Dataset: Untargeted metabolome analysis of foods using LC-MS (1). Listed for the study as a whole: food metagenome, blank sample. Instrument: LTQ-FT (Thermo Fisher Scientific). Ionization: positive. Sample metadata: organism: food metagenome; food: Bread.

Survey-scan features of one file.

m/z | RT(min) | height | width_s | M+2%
294.154 | 19.54 | 8.0e4 | 27 | -
306.080 | 19.54 | 2.4e4 | 21 | -
1155.362 | 19.54 | 2.4e4 | 16 | -
622.244 | 19.54 | 8.2e3 | 20 | -
850.280 | 19.59 | 8.8e4 | 12 | -
1133.373 | 19.59 | 7.3e4 | 12 | -
626.213 | 19.59 | 6.4e4 | 18 | -
950.315 | 19.59 | 6.3e4 | 18 | -
589.172 | 19.59 | 5.0e4 | 18 | -
962.238 | 19.59 | 1.8e4 | 24 | -
750.201 | 19.59 | 1.4e4 | 48 | -
152.057 | 19.59 | 1.1e4 | 15 | -
518.835 | 19.59 | 1.0e4 | 21 | -
284.137 | 19.59 | 8.2e3 | 13 | -
752.246 | 19.65 | 3.3e4 | 15 | -
282.119 | 19.65 | 1.3e4 | 12 | -
537.168 | 19.70 | 4.4e4 | 11 | -
574.162 | 19.70 | 2.1e4 | 14 | -
611.205 | 19.70 | 1.3e4 | 10 | -
291.069 | 19.70 | 8.3e3 | 14 | -
535.199 | 19.74 | 6.8e4 | 14 | -
613.831 | 19.74 | 1.7e4 | 59 | -
967.405 | 19.74 | 1.3e4 | 32 | -
502.224 | 19.74 | 1.2e4 | 28 | -
1124.099 | 19.74 | 1.0e4 | 31 | -
748.645 | 19.74 | 9.8e3 | 38 | -
520.188 | 19.78 | 8.5e4 | 18 | -
369.187 | 19.78 | 3.8e4 | 31 | -
597.162 | 19.78 | 2.5e4 | 15 | -
614.739 | 19.78 | 1.4e4 | 24 | -
324.129 | 19.82 | 2.7e4 | 32 | -
501.228 | 19.82 | 2.3e4 | 13 | -
250.128 | 19.82 | 2.3e4 | 18 | -
633.182 | 19.82 | 1.8e4 | 16 | -
353.015 | 19.82 | 1.7e4 | 38 | -
558.200 | 19.82 | 1.1e4 | 17 | -
272.110 | 19.82 | 9.5e3 | 16 | -
1120.613 | 19.82 | 8.8e3 | 50 | -
438.196 | 19.88 | 3.9e4 | 19 | -
352.008 | 19.88 | 2.5e4 | 19 | -
